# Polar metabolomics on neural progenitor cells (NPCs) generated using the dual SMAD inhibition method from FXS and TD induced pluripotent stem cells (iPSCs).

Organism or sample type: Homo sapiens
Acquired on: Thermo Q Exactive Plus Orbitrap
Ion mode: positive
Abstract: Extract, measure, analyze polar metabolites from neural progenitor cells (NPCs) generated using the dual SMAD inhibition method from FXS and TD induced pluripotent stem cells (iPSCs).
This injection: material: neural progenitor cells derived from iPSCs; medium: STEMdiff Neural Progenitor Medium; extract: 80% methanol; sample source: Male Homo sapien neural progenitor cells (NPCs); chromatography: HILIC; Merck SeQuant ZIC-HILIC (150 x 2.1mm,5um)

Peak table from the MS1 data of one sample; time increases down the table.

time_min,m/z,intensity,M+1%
5.45,400.175,3.4e5,-
5.45,328.209,2.7e5,-
5.45,81.920,2.0e5,-
5.47,115.123,3.0e5,-
5.47,159.157,2.1e5,-
5.49,436.186,4.9e5,-
5.49,79.477,3.2e5,-
5.49,607.739,3.0e5,-
5.52,481.206,5.3e5,-
5.54,85.029,5.1e5,-
5.54,953.902,3.6e5,-
5.54,237.091,2.6e5,-
5.54,70.065,2.3e5,-
5.56,481.196,5.4e5,-
5.56,753.255,3.7e5,-
5.59,221.095,5.5e5,-
5.59,119.300,5.5e5,-
5.59,132.106,3.0e5,-
5.59,81.976,2.6e5,-
5.61,79.478,4.3e5,-
5.64,148.087,3.1e5,-
5.66,242.098,5.3e5,-
5.66,718.302,5.3e5,-
5.66,81.920,2.5e5,-
5.66,202.180,1.9e5,-
5.68,85.076,3.7e5,-
5.68,175.098,2.2e5,-
5.71,286.159,4.8e5,-
5.71,115.123,4.0e5,-
5.71,172.116,3.7e5,-
5.71,102.055,2.9e5,-
5.71,452.189,2.3e5,-
5.73,607.238,4.4e5,82
5.73,977.381,4.1e5,-
5.73,516.163,2.5e5,-
5.73,79.022,2.0e5,-
5.75,239.075,3.8e5,-
5.75,194.084,3.2e5,-
5.75,517.157,2.6e5,-
5.75,81.920,2.3e5,-
